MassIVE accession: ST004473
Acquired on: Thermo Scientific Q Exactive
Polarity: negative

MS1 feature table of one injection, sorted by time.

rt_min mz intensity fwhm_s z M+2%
17.38 742.958 2.3e5 6 - -
17.38 210.000 2.0e5 10 - -
17.38 283.961 1.8e5 6 - -
17.38 715.982 1.8e5 2 - -
17.39 330.988 3.2e5 18 - -
17.39 578.952 1.3e5 4 - -
17.40 968.466 3.3e5 5 - -
17.40 166.994 2.2e5 9 - -
17.40 396.972 2.1e5 15 - -
17.40 245.997 1.4e5 4 - -
17.41 664.984 3.8e5 18 - -
17.41 655.960 3.1e5 5 - -
17.41 541.965 2.8e5 5 - -
17.41 472.037 2.8e5 12 - -
17.41 604.958 1.7e5 4 - -
17.41 744.912 1.4e5 5 - -
17.42 852.951 1.9e5 5 - -
17.43 144.024 3.9e5 24 - -
17.43 764.967 1.8e5 3 - -
17.44 344.810 3.1e5 13 - -
17.44 813.015 2.7e5 6 - -
17.44 697.956 1.9e5 6 - -
17.44 769.022 1.9e5 6 - -
17.44 422.993 9.0e4 4 - -
17.44 640.457 4.2e5 10 - -
17.44 836.977 4.0e5 19 - -
17.44 308.031 3.7e5 5 - -
17.44 493.492 3.6e5 4 - -
17.44 224.015 3.6e5 19 - -
17.44 692.973 3.2e5 4 - -
17.44 390.001 3.0e5 15 - -
17.44 659.980 2.9e5 3 - -
17.44 428.014 2.9e5 29 - -
17.44 775.442 2.8e5 7 - -
17.44 546.975 2.4e5 6 - -
17.44 770.948 2.4e5 8 - -
17.44 82.003 2.2e5 6 - -
17.44 426.737 1.6e5 18 - -
17.44 410.721 1.5e5 10 - -
17.44 504.996 1.3e5 10 - -
17.44 292.011 9.2e4 6 - -
17.45 636.493 4.3e5 5 - -
17.45 699.000 4.2e5 9 - -
17.45 599.958 4.2e5 16 - -
17.45 623.982 3.4e5 8 - -
17.45 927.467 3.3e5 5 2 -
17.45 833.985 3.1e5 6 - -
17.45 799.046 2.7e5 5 - -
17.45 742.958 2.5e5 3 - -
17.45 823.985 2.3e5 3 - -
17.45 322.000 2.2e5 2 - -
17.45 840.970 2.2e5 8 - -
17.45 582.968 2.1e5 2 - -
17.45 248.985 1.8e5 6 - -
17.46 770.977 3.2e5 11 - -
17.46 816.443 2.7e5 10 - -
17.46 715.982 1.6e5 2 - -
17.46 878.960 1.6e5 6 - -
17.46 575.434 1.1e5 7 - -
17.47 796.958 3.0e5 8 - -
17.47 124.001 3.0e5 11 - -
17.47 722.949 2.2e5 9 - -
17.48 751.983 4.3e5 11 - -
17.48 938.947 3.9e5 11 2 -
17.48 537.016 3.5e5 15 - -
17.48 905.009 3.1e5 8 - -
17.48 521.969 2.9e5 8 - -
17.48 478.975 2.4e5 9 - -
17.48 915.988 2.0e5 6 - -
17.49 774.942 4.1e5 18 - -
17.49 83.025 3.8e5 3 - -
17.49 733.940 3.7e5 8 - -
17.49 390.034 2.9e5 15 - -
17.49 525.468 2.8e5 19 - -
17.49 717.995 2.6e5 6 - -
17.49 541.965 1.9e5 7 - -
17.49 140.799 1.5e5 4 - -
17.50 592.028 4.2e5 20 - -
17.50 345.220 3.7e5 7 - -
17.50 741.955 3.6e5 10 - -
17.50 898.445 3.2e5 9 - -
17.50 603.972 2.7e5 3 - -
17.50 82.003 2.7e5 6 - -
17.50 985.507 2.3e5 6 - -
17.50 811.977 2.1e5 4 - -
17.50 905.987 2.0e5 7 - -
17.50 851.026 1.8e5 6 - -
17.50 563.956 1.7e5 4 - -
17.51 563.013 3.2e5 6 - -
17.51 551.443 2.8e5 6 - -
17.51 962.047 2.7e5 4 - -
17.51 897.496 2.6e5 10 - -
17.51 674.981 2.5e5 7 - -
17.51 550.618 2.4e5 8 - -
17.51 799.969 2.3e5 7 - -
17.51 891.526 2.3e5 4 - -
17.51 644.973 2.3e5 11 - -
17.51 920.046 2.2e5 4 - -
17.51 677.465 1.9e5 3 - -
17.51 996.988 1.8e5 5 - -
17.51 203.032 1.7e5 7 - -
17.51 686.962 1.0e5 7 - -
17.52 823.006 3.9e5 8 - -
17.52 833.984 2.5e5 3 - -
17.52 886.963 2.5e5 9 - -
17.52 619.020 2.4e5 6 - -
17.52 685.976 2.2e5 13 - -
17.52 824.962 2.1e5 4 - -
17.52 305.855 1.6e5 6 - -
17.53 903.505 4.3e5 6 - -
17.53 628.965 4.1e5 5 - -
17.53 717.018 3.9e5 5 - -
17.53 850.023 3.7e5 8 2 -
17.53 331.000 3.6e5 11 - -
17.53 756.041 3.6e5 7 - -
17.53 669.980 3.3e5 6 - -
17.53 633.978 3.3e5 4 - -
17.53 224.015 3.0e5 10 - -
17.53 551.448 2.7e5 5 - -
17.53 112.052 2.7e5 15 - -
17.53 587.964 2.7e5 8 - -
17.53 942.997 2.4e5 13 - -
17.53 857.446 2.4e5 6 - -
17.53 838.042 2.0e5 4 - -
17.53 823.958 1.9e5 4 - -
17.53 574.553 8.5e4 7 - -
17.54 645.517 4.3e5 8 - -
17.54 891.025 3.8e5 9 - -
17.54 918.979 3.4e5 4 - -
17.54 874.986 3.3e5 7 - -
17.54 722.949 3.2e5 3 - -
17.54 746.987 3.2e5 10 - -
17.54 592.977 3.0e5 5 - -
17.54 816.930 3.0e5 3 - -
17.54 944.508 3.0e5 4 - -
17.54 758.968 2.4e5 6 - -
17.54 389.005 2.1e5 8 - -
17.54 726.977 1.8e5 6 - -
17.54 427.300 1.7e5 20 - -
17.55 554.991 4.3e5 6 - -
17.55 768.522 4.0e5 3 2 -
17.55 344.812 3.2e5 7 - -
17.55 782.958 3.2e5 9 - -
17.55 562.970 3.1e5 5 - -
17.55 582.968 2.6e5 4 - -
17.55 710.968 2.2e5 7 - -
17.55 682.962 2.2e5 6 - -
17.55 374.006 1.8e5 3 - -
17.55 665.484 1.4e5 2 - -
17.56 128.005 3.5e5 14 - -
17.56 705.986 2.7e5 5 - -
17.56 98.975 2.4e5 7 - -
17.56 636.463 2.4e5 4 - -
17.56 413.003 2.2e5 25 - -
17.56 262.877 2.2e5 7 - -
17.56 180.932 2.2e5 5 - -
17.56 642.981 1.9e5 9 - -
17.56 550.623 1.7e5 7 - -
17.57 594.961 3.1e5 8 - -
17.57 340.990 2.4e5 6 - -
17.57 688.945 2.3e5 4 - -
17.57 599.946 2.0e5 4 - -
17.57 860.938 1.9e5 4 - -
17.57 492.006 9.0e4 3 - -
17.58 263.149 2.7e5 17 - -
17.58 404.998 2.3e5 7 - -
17.58 660.454 2.0e5 3 - -
17.58 647.943 1.9e5 4 - -
17.58 546.962 1.5e5 4 - -
17.58 682.938 1.4e5 4 - -
17.58 265.075 1.3e5 3 - -
17.58 533.949 8.0e4 4 - -
17.58 577.949 3.5e5 7 1 -
17.58 510.016 1.8e5 21 - -
17.58 568.986 1.8e5 4 - -
17.58 442.964 1.8e5 4 - -
17.58 141.235 1.6e5 4 - -
17.58 447.967 1.4e5 3 - -
17.58 155.032 1.4e5 4 - -
17.58 141.046 1.2e5 8 - -
17.59 548.956 3.9e5 5 - -
17.59 140.993 3.8e5 5 - -
17.59 610.936 3.3e5 4 - -
17.59 493.985 2.7e5 5 - -
17.59 696.932 2.6e5 4 - -
17.59 344.810 2.3e5 3 - -
17.59 536.947 2.2e5 4 - -
17.59 606.941 2.1e5 2 - -
17.59 517.955 2.0e5 4 - -
17.59 236.065 2.0e5 4 - -
17.59 674.950 1.8e5 3 - -
17.59 524.938 1.8e5 2 - -
17.59 693.439 1.8e5 6 - -
17.59 512.957 1.8e5 2 - -
17.59 744.911 1.7e5 3 - -
17.59 213.086 1.5e5 6 - -
17.59 826.914 1.5e5 4 - -
17.59 322.995 1.5e5 5 - -
17.59 508.938 1.4e5 6 - -
17.59 410.720 1.3e5 6 - -
17.59 328.000 1.3e5 4 - -
17.59 452.984 1.3e5 3 - -
17.59 314.969 1.2e5 6 - -
17.59 171.027 1.1e5 5 - -
17.60 475.950 3.9e5 4 - -
17.60 466.954 3.9e5 6 - -
17.60 495.946 2.8e5 6 - -
17.60 712.963 2.8e5 3 - -
17.60 662.909 2.6e5 3 - -
17.60 528.932 2.5e5 4 - -
17.60 227.005 1.9e5 3 - -
17.60 454.945 1.6e5 3 - -
17.60 660.955 1.5e5 6 - -
17.60 245.997 1.5e5 6 - -
17.60 138.988 1.3e5 8 - -
17.60 548.928 1.3e5 3 - -
17.60 728.881 1.2e5 3 - -
17.60 654.921 1.2e5 4 - -
17.60 307.002 1.2e5 3 - -
17.60 509.968 1.1e5 3 - -
17.60 764.941 1.0e5 3 - -
17.61 412.967 2.4e5 7 - -
17.61 614.929 2.2e5 5 - -
17.61 569.934 1.9e5 5 - -
17.61 518.930 1.6e5 5 - -
17.61 140.009 1.6e5 3 - -
17.61 361.993 1.4e5 3 - -
17.61 82.003 1.4e5 3 - -
17.61 381.009 1.1e5 3 - -
17.61 155.065 8.8e4 3 - -
17.62 540.912 4.0e5 5 - -
17.62 450.922 2.5e5 6 - -
17.62 532.925 2.2e5 6 - -
17.62 600.934 2.2e5 4 - -
17.62 580.906 2.0e5 4 - -
17.62 533.986 2.0e5 3 - -
17.62 353.949 1.9e5 6 - -
17.62 166.994 1.6e5 10 - -
17.62 487.931 1.5e5 3 - -
17.62 280.969 1.5e5 6 - -
17.62 264.008 1.4e5 5 - -
17.62 329.175 1.2e5 9 - -
17.62 451.975 1.1e5 6 - -
17.62 261.979 1.1e5 8 - -
17.62 552.928 9.7e4 3 - -
17.62 533.977 8.4e4 3 - -
17.63 101.981 3.1e5 3 - -
17.63 232.925 2.6e5 2 - -
17.63 232.979 2.1e5 3 - -
17.63 330.964 2.0e5 7 - -
17.63 96.977 1.4e5 4 - -
17.63 646.877 1.4e5 4 - -
17.63 242.965 1.3e5 7 - -
17.63 470.925 1.1e5 6 - -
17.63 466.925 9.8e4 3 - -
17.63 426.935 9.4e4 6 - -
17.63 264.953 7.9e4 6 - -
17.63 490.915 6.7e4 6 - -
17.64 222.915 4.2e5 4 - -
17.64 384.951 4.1e5 7 - -
17.64 223.128 3.4e5 5 - -
17.64 180.932 2.5e5 4 - -
17.64 436.928 2.1e5 5 - -
17.64 181.088 2.0e5 6 - -
17.64 304.855 1.8e5 4 - -
17.64 354.925 1.7e5 8 - -
17.64 329.980 1.6e5 9 - -
17.64 232.965 1.3e5 8 - -
17.64 498.902 1.2e5 5 - -
17.64 564.874 9.4e4 5 - -
17.64 173.957 9.2e4 5 - -
17.64 328.795 9.1e4 3 - -
17.64 462.938 8.6e4 10 - -
17.64 572.918 8.4e4 5 - -
17.64 174.955 6.8e4 4 - -
17.65 458.910 4.2e5 6 - -
17.65 196.983 2.4e5 11 - -
17.65 326.909 1.7e5 7 - -
17.65 388.922 1.6e5 6 - -
17.65 380.935 1.4e5 9 - -
17.65 408.912 9.5e4 5 - -
17.65 276.950 8.4e4 8 - -
17.65 435.943 7.3e4 4 - -
17.66 220.944 4.1e5 11 - -
17.66 302.948 4.0e5 7 - -
17.66 368.919 2.5e5 7 - -
17.66 416.899 2.3e5 5 - -
17.66 142.075 2.0e5 7 - -
17.66 482.871 1.5e5 3 - -
17.66 246.858 1.5e5 3 - -
17.66 101.010 1.4e5 15 - -
17.66 410.904 1.3e5 6 - -
17.66 117.929 1.3e5 7 - -
17.66 299.006 1.3e5 14 - -
17.66 438.907 9.9e4 6 - -
17.66 402.916 9.2e4 6 - -
17.66 99.926 8.6e4 5 - -
17.66 506.832 8.2e4 6 - -
17.66 346.911 7.6e4 9 - -
17.66 236.953 6.8e4 5 - -
17.66 588.835 6.0e4 5 - -
17.66 353.941 5.8e4 3 - -
17.66 158.970 5.5e4 9 - -
17.66 452.902 5.0e4 4 - -
17.66 138.999 4.9e4 6 - -
17.67 158.939 1.5e5 4 - -
17.67 182.988 1.4e5 13 - -
17.67 264.908 1.2e5 13 - -
17.67 356.904 1.0e5 9 - -
17.67 180.977 7.1e4 17 - -
17.67 283.023 6.9e4 6 - -
17.67 378.886 6.5e4 6 - -
17.67 328.901 5.9e4 5 - -
17.67 283.029 5.6e4 20 - -
17.67 322.950 5.5e4 7 - -
17.67 346.937 5.1e4 5 - -
17.67 158.995 5.1e4 6 - -
17.68 334.896 3.6e5 7 - -
17.68 98.975 2.8e5 5 - -
17.68 101.024 2.7e5 13 - -
17.68 298.932 2.2e5 18 - -
17.68 306.919 2.1e5 10 - -
17.68 206.950 1.8e5 12 - -
17.68 96.939 1.7e5 4 - -
17.68 248.960 1.2e5 9 - -
17.68 244.906 1.2e5 9 - -
17.68 202.953 1.0e5 9 - -
17.68 392.881 9.0e4 5 - -
17.68 219.175 8.7e4 34 - -
17.68 254.961 8.2e4 16 - -
17.68 114.980 7.3e4 22 - -
17.68 367.882 6.2e4 6 - -
17.68 342.895 5.9e4 11 - -
17.68 612.796 5.9e4 6 - -
17.68 412.883 5.6e4 7 - -
17.68 350.870 5.1e4 4 - -
17.68 84.991 4.5e4 13 - -
17.68 393.941 3.7e4 2 - -
17.69 95.980 2.6e5 6 - -
17.69 201.020 2.4e5 14 - -
17.69 400.868 2.2e5 7 - -
17.69 272.922 1.6e5 10 - -
17.69 177.983 1.1e5 12 - -
17.69 347.886 8.0e4 6 - -
17.69 346.956 4.2e4 4 - -
17.70 268.924 3.7e5 9 - -
17.70 97.000 1.8e5 8 - -
17.70 312.914 7.1e4 8 - -
17.70 80.012 5.9e4 17 - -
17.70 287.969 5.7e4 8 - -
17.70 258.047 4.9e4 5 - -
17.70 304.901 3.7e4 10 - -
17.71 98.974 2.8e5 11 - -
17.71 99.047 8.2e4 9 - -
17.71 95.010 7.5e4 10 - -
17.71 198.936 6.7e4 15 - -
17.71 82.003 6.4e4 2 - -
17.71 220.918 6.0e4 6 - -
17.71 370.873 5.2e4 4 - -
17.71 162.893 4.9e4 5 - -
17.71 177.987 4.3e4 10 - -
17.71 200.945 4.0e4 5 - -
17.72 198.965 1.8e5 12 - -
17.72 224.916 1.8e5 18 - -
17.72 164.978 1.1e5 10 - -
17.72 256.996 8.2e4 10 - -
17.72 278.932 7.4e4 18 - -
17.72 320.914 7.2e4 14 - -
17.72 141.092 3.9e4 8 - -
17.73 78.981 6.5e4 9 - -
17.73 330.880 6.0e4 9 - -
17.73 352.006 5.9e4 19 - -
17.73 122.968 4.8e4 12 - -
17.73 160.962 3.9e4 13 - -
17.74 99.038 2.0e5 10 - -
17.74 204.913 1.4e5 10 - -
17.74 114.936 4.6e4 6 - -
17.74 166.957 4.0e4 10 - -
17.78 96.960 1.7e5 10 - -
17.78 94.951 9.7e4 7 - -
17.78 176.044 6.9e4 32 - -
17.78 141.037 1.0e5 4 - -
17.78 121.031 8.4e4 4 - -
17.78 145.051 3.7e4 7 - -
17.79 134.973 2.9e5 25 - -
17.79 112.052 1.6e5 5 - -
17.79 140.998 1.3e5 15 - -
17.79 214.939 7.8e4 26 - -
17.79 78.981 6.4e4 7 - -
17.79 159.009 6.0e4 25 - -
17.80 158.944 6.3e4 22 - -
17.80 141.042 4.8e4 3 - -
17.81 248.987 5.9e4 19 - -
17.81 145.971 4.9e4 22 - -
17.82 96.960 1.6e5 4 - -
17.82 99.038 1.5e5 11 - -
17.82 118.951 1.3e5 31 - -
17.82 155.065 5.8e4 7 - -
17.83 98.974 1.1e5 5 - -
17.84 76.970 3.8e5 20 - -
